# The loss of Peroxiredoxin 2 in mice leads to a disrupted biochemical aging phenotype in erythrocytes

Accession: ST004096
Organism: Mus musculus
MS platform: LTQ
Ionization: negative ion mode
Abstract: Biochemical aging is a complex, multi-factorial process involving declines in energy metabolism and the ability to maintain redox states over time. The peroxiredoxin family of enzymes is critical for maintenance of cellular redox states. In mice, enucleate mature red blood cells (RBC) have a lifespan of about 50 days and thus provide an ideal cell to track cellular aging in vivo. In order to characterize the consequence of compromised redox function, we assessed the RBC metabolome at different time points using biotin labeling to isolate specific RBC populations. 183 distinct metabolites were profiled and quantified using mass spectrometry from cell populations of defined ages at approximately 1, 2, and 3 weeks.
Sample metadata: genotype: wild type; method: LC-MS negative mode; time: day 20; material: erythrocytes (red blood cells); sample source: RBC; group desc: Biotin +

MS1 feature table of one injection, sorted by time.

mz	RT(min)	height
605.9	4.60	1.7e3
687.4	4.60	1.7e3
490.5	4.60	1.5e3
341.0	4.60	1.4e3
473.7	4.60	1.4e3
262.2	4.61	3.9e3
328.4	4.61	3.8e3
314.7	4.61	3.6e3
456.2	4.61	2.1e3
538.9	4.61	1.8e3
522.6	4.61	1.5e3
350.0	4.61	1.5e3
375.4	4.61	1.5e3
403.5	4.61	1.4e3
528.3	4.61	1.3e3
321.4	4.62	2.5e3
378.9	4.62	2.1e3
613.8	4.62	2.0e3
404.8	4.62	1.8e3
427.7	4.62	1.7e3
504.6	4.62	1.5e3
464.8	4.62	1.3e3
484.7	4.62	3.0e3
356.3	4.62	2.7e3
586.3	4.62	2.2e3
859.0	4.62	1.9e3
482.8	4.62	1.6e3
433.0	4.62	1.6e3
388.2	4.62	1.6e3
695.3	4.62	1.6e3
415.5	4.62	1.6e3
465.7	4.62	1.5e3
335.6	4.62	1.5e3
250.2	4.63	3.8e3
392.7	4.63	2.2e3
858.5	4.63	2.0e3
434.7	4.63	1.4e3
384.6	4.64	2.4e3
597.4	4.64	1.9e3
327.4	4.64	1.8e3
431.9	4.64	1.8e3
315.5	4.64	1.4e3
409.3	4.64	1.4e3
472.4	4.64	1.4e3
328.8	4.65	5.4e3
339.4	4.65	2.4e3
588.3	4.65	2.4e3
359.4	4.65	2.0e3
336.1	4.65	1.8e3
481.9	4.65	1.7e3
398.4	4.65	1.7e3
514.8	4.65	1.5e3
544.6	4.65	1.4e3
658.1	4.65	1.3e3
701.0	4.65	1.3e3
376.9	4.65	5.5e3
386.7	4.65	3.5e3
673.3	4.65	2.9e3
458.9	4.65	2.2e3
398.7	4.65	2.0e3
692.6	4.65	1.9e3
672.3	4.65	1.7e3
492.8	4.65	1.5e3
634.2	4.65	1.5e3
415.0	4.65	1.5e3
385.5	4.65	1.4e3
266.4	4.66	7.8e3
144.3	4.66	6.1e3
331.5	4.66	3.0e3
388.7	4.66	2.5e3
749.5	4.66	1.8e3
583.8	4.66	1.7e3
542.9	4.66	1.7e3
421.1	4.66	1.7e3
652.7	4.66	1.6e3
640.0	4.66	1.6e3
410.0	4.66	1.5e3
707.9	4.66	1.4e3
762.9	4.66	1.4e3
265.3	4.67	4.1e3
466.8	4.67	2.1e3
526.6	4.67	2.0e3
574.8	4.67	1.6e3
781.5	4.67	1.5e3
389.9	4.67	1.3e3
541.8	4.67	1.3e3
288.9	4.68	1.3e4
620.4	4.68	2.6e3
412.5	4.68	2.0e3
288.2	4.68	1.9e3
355.6	4.68	1.8e3
671.2	4.68	1.8e3
343.5	4.68	1.6e3
453.7	4.68	1.6e3
603.7	4.68	1.5e3
486.8	4.68	1.4e3
543.6	4.68	1.4e3
492.4	4.68	2.1e3
351.3	4.68	2.0e3
354.5	4.68	1.9e3
481.3	4.68	1.8e3
262.3	4.68	1.8e3
258.2	4.68	1.6e3
438.9	4.68	1.6e3
715.8	4.68	1.4e3
570.3	4.68	1.3e3
122.4	4.69	1.1e4
273.2	4.69	5.1e3
309.3	4.69	2.8e3
326.2	4.69	2.8e3
340.4	4.69	2.1e3
484.1	4.69	2.0e3
615.4	4.69	1.7e3
495.8	4.70	1.9e3
606.7	4.70	1.9e3
324.5	4.70	1.6e3
761.5	4.70	1.4e3
816.1	4.70	1.4e3
330.8	4.71	7.5e3
524.2	4.71	7.2e3
303.3	4.71	2.9e3
325.1	4.71	2.7e3
479.7	4.71	2.0e3
344.0	4.71	1.8e3
467.5	4.71	1.6e3
493.9	4.71	1.6e3
580.1	4.71	1.6e3
499.6	4.71	1.5e3
630.1	4.71	1.3e3
523.5	4.71	3.7e3
593.0	4.71	1.9e3
462.5	4.71	1.8e3
607.7	4.71	1.8e3
343.2	4.71	1.7e3
310.1	4.71	1.6e3
392.2	4.71	1.5e3
608.8	4.71	1.4e3
550.5	4.71	1.4e3
627.8	4.71	1.4e3
407.9	4.71	1.3e3
375.1	4.72	3.7e3
350.5	4.72	2.7e3
546.2	4.72	2.5e3
384.9	4.72	2.5e3
226.5	4.72	2.2e3
449.2	4.72	2.1e3
612.6	4.72	1.9e3
431.1	4.72	1.7e3
386.1	4.72	1.6e3
352.4	4.72	1.6e3
741.4	4.72	1.5e3
540.3	4.72	1.5e3
685.2	4.72	1.4e3
450.6	4.72	1.4e3
637.7	4.72	1.3e3
273.0	4.73	2.7e3
341.1	4.73	2.7e3
381.4	4.73	2.7e3
484.8	4.73	2.6e3
379.2	4.73	2.2e3
451.4	4.73	2.0e3
464.1	4.73	1.8e3
362.5	4.73	1.7e3
584.6	4.73	1.6e3
446.3	4.73	1.6e3
447.7	4.73	1.6e3
556.1	4.73	1.3e3
502.5	4.74	4.0e3
357.6	4.74	2.5e3
355.1	4.74	2.2e3
308.5	4.74	2.1e3
576.2	4.74	1.8e3
446.6	4.74	1.8e3
519.7	4.74	1.7e3
415.0	4.74	1.5e3
454.0	4.74	1.4e3
440.4	4.74	5.2e3
261.2	4.74	3.3e3
591.8	4.74	2.4e3
348.5	4.74	2.2e3
529.6	4.74	1.8e3
345.6	4.74	1.8e3
394.6	4.74	1.6e3
569.4	4.74	1.3e3
344.9	4.75	2.6e3
309.2	4.75	2.4e3
790.8	4.75	2.1e3
371.4	4.75	1.7e3
477.1	4.75	1.3e3
474.7	4.76	2.9e3
532.4	4.76	2.6e3
142.2	4.76	2.5e3
428.6	4.76	2.2e3
387.6	4.76	1.9e3
461.6	4.76	1.7e3
456.1	4.76	1.7e3
482.6	4.76	1.7e3
266.4	4.77	5.3e3
372.8	4.77	4.0e3
417.9	4.77	2.5e3
